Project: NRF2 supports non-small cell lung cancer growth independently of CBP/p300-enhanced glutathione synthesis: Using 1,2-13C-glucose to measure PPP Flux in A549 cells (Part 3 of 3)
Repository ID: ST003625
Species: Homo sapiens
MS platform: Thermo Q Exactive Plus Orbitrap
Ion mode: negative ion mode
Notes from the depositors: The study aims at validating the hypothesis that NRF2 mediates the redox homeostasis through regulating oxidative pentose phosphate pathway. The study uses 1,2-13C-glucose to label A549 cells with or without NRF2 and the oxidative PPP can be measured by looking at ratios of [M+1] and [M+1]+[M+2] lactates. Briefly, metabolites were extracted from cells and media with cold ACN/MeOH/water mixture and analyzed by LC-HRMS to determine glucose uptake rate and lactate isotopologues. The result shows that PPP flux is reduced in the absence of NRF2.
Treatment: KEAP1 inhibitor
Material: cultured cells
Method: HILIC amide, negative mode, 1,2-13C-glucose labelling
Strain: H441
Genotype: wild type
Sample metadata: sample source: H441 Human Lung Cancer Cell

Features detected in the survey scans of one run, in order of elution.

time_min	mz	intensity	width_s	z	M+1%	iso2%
10.18	89.023	2.0e6	3	-	-	-
10.18	116.927	1.7e6	10	-	-	-
10.18	88.039	1.2e6	4	-	-	-
10.18	119.034	4.7e5	2	-	-	-
10.19	82.953	4.1e6	1	-	-	-
10.19	61.987	3.3e6	3	-	-	-
10.23	96.968	1.5e6	2	-	-	-
10.23	91.030	9.6e5	1	-	-	-
10.23	82.953	4.1e6	4	-	-	-
10.23	127.000	1.2e6	4	-	-	-
10.26	88.039	1.2e6	5	-	-	-
10.26	127.000	1.1e6	5	-	-	-
10.26	91.030	9.5e5	2	-	-	-
10.28	82.953	4.0e6	1	-	-	-
10.28	123.901	3.6e5	9	-	-	-
10.28	89.023	1.9e6	5	-	-	-
10.28	114.055	8.5e5	4	-	-	-
10.29	61.987	3.4e6	11	-	-	-
10.29	96.968	1.5e6	2	-	-	-
10.31	119.034	4.5e5	1	-	-	-
10.31	96.968	1.4e6	2	-	-	-
10.32	114.055	7.9e5	2	-	-	-
10.33	119.034	4.8e5	4	-	-	-
10.35	84.950	1.5e6	3	-	-	-
10.35	127.000	1.1e6	2	-	-	-
10.35	82.953	4.2e6	5	-	-	-
10.35	88.039	1.2e6	2	-	-	-
10.36	96.968	1.5e6	4	-	-	-
10.36	121.028	4.6e5	10	-	-	-
10.37	116.927	1.6e6	4	-	-	-
10.37	127.000	1.1e6	3	-	-	-
10.38	84.950	1.4e6	1	-	-	-
10.39	91.030	1.0e6	4	-	-	-
10.39	114.055	8.2e5	9	-	-	-
10.40	84.950	1.5e6	3	-	-	-
10.42	96.968	1.6e6	11	-	-	-
10.44	82.953	4.2e6	2	-	-	-
10.44	89.023	1.9e6	9	-	-	-
10.44	127.000	1.2e6	4	-	-	-
10.44	111.019	1.1e6	67	-	-	-
10.44	91.030	1.0e6	1	-	-	-
10.44	84.950	1.4e6	2	-	-	-
10.44	88.039	1.2e6	1	-	-	-
10.44	135.020	4.2e5	12	-	-	-
10.46	127.000	1.1e6	3	-	-	-
10.46	119.034	4.9e5	1	-	-	-
10.49	84.950	1.5e6	2	-	-	-
10.50	127.000	1.1e6	2	-	-	-
10.50	84.950	1.4e6	2	-	-	-
10.52	82.953	4.1e6	2	-	-	-
10.52	88.039	1.1e6	4	-	-	-
10.54	116.927	1.5e6	2	-	-	-
10.54	84.950	1.4e6	1	-	-	-
10.54	88.039	1.1e6	1	-	-	-
10.54	82.953	4.2e6	2	-	-	-
10.54	114.055	7.7e5	2	-	-	-
10.54	191.019	7.4e5	255	1	20	-
10.55	147.029	3.4e5	132	-	-	-
10.56	89.023	1.9e6	4	-	-	-
10.56	123.901	3.4e5	26	-	-	-
10.57	116.928	1.3e6	2	-	-	-
10.57	119.034	5.0e5	3	-	-	-
10.57	84.950	1.4e6	3	-	-	-
10.58	114.055	7.3e5	8	-	-	-
10.58	82.953	4.1e6	3	-	-	-
10.58	127.000	1.1e6	4	-	-	-
10.59	135.020	4.1e5	7	-	-	-
10.60	119.034	4.9e5	1	-	-	-
10.63	116.927	1.6e6	5	-	-	-
10.64	82.953	4.1e6	2	-	-	-
10.67	84.950	1.4e6	2	-	-	-
10.67	127.000	1.1e6	4	-	-	-
10.67	89.023	1.9e6	4	-	-	-
10.67	96.968	1.5e6	11	-	-	-
10.67	88.039	1.2e6	2	-	-	-
10.67	91.030	9.6e5	3	-	-	-
10.67	115.003	4.4e5	80	-	-	-
10.69	119.034	4.9e5	2	-	-	-
10.70	82.953	4.0e6	1	-	-	-
10.70	61.987	3.1e6	6	-	-	-
10.70	89.023	1.9e6	2	-	-	-
10.70	91.030	1.0e6	1	-	-	-
10.71	127.000	1.0e6	2	-	-	-
10.73	82.953	4.2e6	3	-	-	-
10.73	61.987	3.2e6	3	-	-	-
10.73	84.950	1.5e6	5	-	-	-
10.73	127.000	1.2e6	1	-	-	-
10.73	91.030	1.0e6	1	-	-	-
10.74	89.023	1.9e6	3	-	-	-
10.75	115.039	4.2e5	201	-	-	-
10.75	127.000	1.1e6	9	-	-	-
10.75	91.030	1.0e6	1	-	-	-
10.75	119.034	4.9e5	3	1	8	-
10.76	88.039	1.1e6	6	-	-	-
10.76	114.055	7.1e5	6	-	-	-
10.76	135.020	4.0e5	12	-	-	-
10.77	61.987	3.0e6	2	-	-	-
10.78	82.953	4.0e6	2	-	-	-
10.80	89.023	1.9e6	5	-	-	-
10.80	119.034	4.4e5	3	-	-	-
